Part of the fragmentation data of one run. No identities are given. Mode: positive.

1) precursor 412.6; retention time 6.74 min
mz 317.5 abund 44; mz 331.5 abund 44; mz 349.5 abund 45; mz 359.5 abund 61; mz 377.5 abund 70; mz 377.5 abund 100; mz 380.5 abund 44; mz 395.5 abund 75; mz 395.6 abund 83; mz 412.6 abund 54

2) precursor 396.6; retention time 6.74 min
mz 315.4 abund 39; mz 319.4 abund 36; mz 333.5 abund 50; mz 347.5 abund 36; mz 361.5 abund 78; mz 361.5 abund 61; mz 379.5 abund 100; mz 379.6 abund 44; mz 396.6 abund 62; mz 396.6 abund 93

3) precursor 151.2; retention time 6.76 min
mz 55.1 abund 6; mz 67.1 abund 24; mz 81.2 abund 8; mz 89.1 abund 100; mz 93.2 abund 9; mz 95.2 abund 39; mz 123.2 abund 77; mz 141.2 abund 22; mz 151.2 abund 21; mz 151.2 abund 5

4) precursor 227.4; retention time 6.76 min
mz 93.2 abund 11; mz 107.2 abund 11; mz 121.2 abund 21; mz 145.2 abund 26; mz 149.2 abund 30; mz 163.3 abund 35; mz 181.3 abund 11; mz 191.3 abund 48; mz 209.3 abund 100; mz 227.4 abund 11

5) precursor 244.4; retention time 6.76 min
mz 145.2 abund 12; mz 152.3 abund 30; mz 163.3 abund 20; mz 170.3 abund 59; mz 191.3 abund 35; mz 209.3 abund 100; mz 212.4 abund 13; mz 227.4 abund 36; mz 244.4 abund 12; mz 244.4 abund 13

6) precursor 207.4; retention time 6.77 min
mz 55.1 abund 26; mz 57.1 abund 56; mz 83.2 abund 7; mz 89.1 abund 100; mz 101.2 abund 8; mz 130.2 abund 3; mz 133.2 abund 12; mz 145.3 abund 3; mz 149.2 abund 4; mz 151.2 abund 9

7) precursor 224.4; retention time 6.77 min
mz 55.1 abund 17; mz 57.1 abund 31; mz 83.2 abund 7; mz 89.1 abund 100; mz 101.2 abund 11; mz 133.2 abund 28; mz 145.3 abund 12; mz 151.2 abund 38; mz 207.4 abund 41; mz 224.4 abund 7

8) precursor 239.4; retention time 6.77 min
mz 95.1 abund 100; mz 107.2 abund 42; mz 121.2 abund 39; mz 133.2 abund 40; mz 149.2 abund 87; mz 161.3 abund 63; mz 175.3 abund 38; mz 189.3 abund 41; mz 207.3 abund 50; mz 221.3 abund 46

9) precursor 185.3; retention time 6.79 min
mz 55.1 abund 17; mz 79.1 abund 7; mz 83.1 abund 7; mz 97.2 abund 94; mz 111.2 abund 37; mz 125.2 abund 100; mz 143.2 abund 17; mz 149.2 abund 4; mz 153.2 abund 31; mz 157.2 abund 4

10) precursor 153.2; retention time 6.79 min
mz 55.1 abund 48; mz 79.1 abund 26; mz 93.2 abund 8; mz 95.1 abund 7; mz 97.2 abund 62; mz 125.2 abund 100; mz 125.2 abund 13; mz 143.2 abund 28; mz 153.2 abund 19; mz 153.2 abund 23

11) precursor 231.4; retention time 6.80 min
mz 93.2 abund 22; mz 107.2 abund 27; mz 125.2 abund 48; mz 135.2 abund 25; mz 153.2 abund 100; mz 167.3 abund 16; mz 181.3 abund 38; mz 231.3 abund 18; mz 231.3 abund 18; mz 231.4 abund 13

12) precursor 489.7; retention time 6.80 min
mz 89.1 abund 33; mz 117.2 abund 100; mz 118.2 abund 36; mz 377.5 abund 33; mz 423.5 abund 43; mz 437.6 abund 34; mz 455.6 abund 73; mz 489.7 abund 35; mz 489.7 abund 49; mz 489.8 abund 50

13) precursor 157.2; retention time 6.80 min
mz 55.1 abund 36; mz 57.0 abund 5; mz 67.1 abund 3; mz 69.1 abund 7; mz 79.1 abund 9; mz 97.2 abund 100; mz 125.2 abund 13; mz 129.2 abund 6; mz 142.2 abund 17; mz 157.3 abund 13

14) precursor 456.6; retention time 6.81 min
mz 343.5 abund 42; mz 361.5 abund 51; mz 375.5 abund 43; mz 389.5 abund 45; mz 393.5 abund 39; mz 403.5 abund 39; mz 407.5 abund 45; mz 421.6 abund 100; mz 421.6 abund 56; mz 439.6 abund 77

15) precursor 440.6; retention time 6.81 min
mz 345.5 abund 37; mz 359.5 abund 31; mz 373.5 abund 30; mz 377.5 abund 38; mz 387.5 abund 36; mz 391.5 abund 40; mz 405.6 abund 100; mz 423.5 abund 28; mz 423.6 abund 69; mz 440.6 abund 45

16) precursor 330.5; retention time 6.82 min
mz 109.2 abund 5; mz 169.3 abund 6; mz 235.3 abund 5; mz 253.4 abund 5; mz 267.4 abund 5; mz 295.4 abund 5; mz 313.4 abund 5; mz 330.5 abund 100; mz 330.6 abund 33; mz 330.6 abund 5

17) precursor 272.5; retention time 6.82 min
mz 146.2 abund 17; mz 173.5 abund 6; mz 177.3 abund 4; mz 186.3 abund 4; mz 209.3 abund 5; mz 214.4 abund 6; mz 237.3 abund 7; mz 255.4 abund 6; mz 272.4 abund 10; mz 272.5 abund 100

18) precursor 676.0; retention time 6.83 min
mz 176.3 abund 13; mz 177.3 abund 2; mz 206.3 abund 3; mz 234.3 abund 1; mz 354.5 abund 2; mz 601.9 abund 24; mz 602.9 abund 10; mz 658.1 abund 1; mz 676.0 abund 100; mz 676.1 abund 3

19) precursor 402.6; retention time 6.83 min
mz 289.4 abund 35; mz 307.4 abund 49; mz 321.5 abund 35; mz 335.4 abund 54; mz 339.5 abund 44; mz 349.5 abund 41; mz 353.5 abund 39; mz 367.5 abund 93; mz 402.6 abund 51; mz 402.7 abund 100

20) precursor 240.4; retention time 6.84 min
mz 95.2 abund 13; mz 109.2 abund 15; mz 121.2 abund 17; mz 123.2 abund 69; mz 137.2 abund 25; mz 163.3 abund 29; mz 165.3 abund 100; mz 181.3 abund 74; mz 205.3 abund 41; mz 223.4 abund 88

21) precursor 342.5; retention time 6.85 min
mz 221.3 abund 33; mz 231.3 abund 41; mz 249.4 abund 57; mz 263.4 abund 38; mz 277.4 abund 47; mz 281.4 abund 38; mz 291.4 abund 37; mz 295.4 abund 43; mz 309.4 abund 100; mz 327.5 abund 69

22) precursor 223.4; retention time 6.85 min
mz 95.2 abund 34; mz 121.2 abund 33; mz 123.2 abund 91; mz 163.3 abund 69; mz 165.3 abund 85; mz 180.3 abund 33; mz 181.3 abund 47; mz 205.3 abund 40; mz 223.4 abund 38; mz 223.4 abund 100

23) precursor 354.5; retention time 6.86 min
mz 80.1 abund 13; mz 88.1 abund 29; mz 95.2 abund 20; mz 166.3 abund 8; mz 175.3 abund 9; mz 202.3 abund 14; mz 234.4 abund 11; mz 262.4 abund 16; mz 294.5 abund 59; mz 354.5 abund 100

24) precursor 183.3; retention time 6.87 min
mz 81.2 abund 15; mz 95.2 abund 48; mz 99.1 abund 64; mz 105.2 abund 16; mz 109.2 abund 36; mz 114.1 abund 17; mz 123.2 abund 100; mz 127.1 abund 14; mz 151.2 abund 52; mz 183.3 abund 15

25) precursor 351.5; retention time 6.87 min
mz 80.1 abund 14; mz 88.1 abund 37; mz 95.2 abund 25; mz 175.3 abund 14; mz 202.3 abund 21; mz 203.3 abund 11; mz 230.3 abund 11; mz 234.4 abund 20; mz 262.4 abund 21; mz 294.5 abund 100

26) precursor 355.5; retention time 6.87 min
mz 80.1 abund 8; mz 88.1 abund 19; mz 95.2 abund 12; mz 96.2 abund 7; mz 203.3 abund 10; mz 235.4 abund 9; mz 263.4 abund 12; mz 294.5 abund 7; mz 295.5 abund 49; mz 355.5 abund 100

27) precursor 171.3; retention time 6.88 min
mz 55.1 abund 26; mz 72.1 abund 92; mz 83.2 abund 24; mz 89.2 abund 65; mz 171.3 abund 100

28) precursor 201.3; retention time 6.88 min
mz 81.2 abund 24; mz 95.2 abund 49; mz 105.2 abund 12; mz 109.2 abund 13; mz 123.2 abund 100; mz 141.2 abund 15; mz 151.2 abund 50; mz 155.3 abund 12; mz 183.3 abund 28; mz 201.3 abund 14

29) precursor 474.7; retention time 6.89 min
mz 361.5 abund 34; mz 379.5 abund 56; mz 407.5 abund 51; mz 421.6 abund 52; mz 421.6 abund 37; mz 425.6 abund 50; mz 439.6 abund 100; mz 439.6 abund 48; mz 474.7 abund 61; mz 474.8 abund 37

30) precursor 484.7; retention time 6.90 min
mz 371.5 abund 36; mz 389.5 abund 38; mz 403.6 abund 43; mz 417.6 abund 37; mz 431.6 abund 52; mz 449.6 abund 68; mz 449.6 abund 100; mz 467.6 abund 45; mz 467.7 abund 58; mz 484.7 abund 53

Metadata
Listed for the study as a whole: Synechococcus, environmental samples
Acquired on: Orbitrap ID-X
Method: Orbitrap ID-X, positive mode, MS2
Extract: PPL solid-phase extraction
Project: DOM Interlab-LCMS 2021 - lab13
Repository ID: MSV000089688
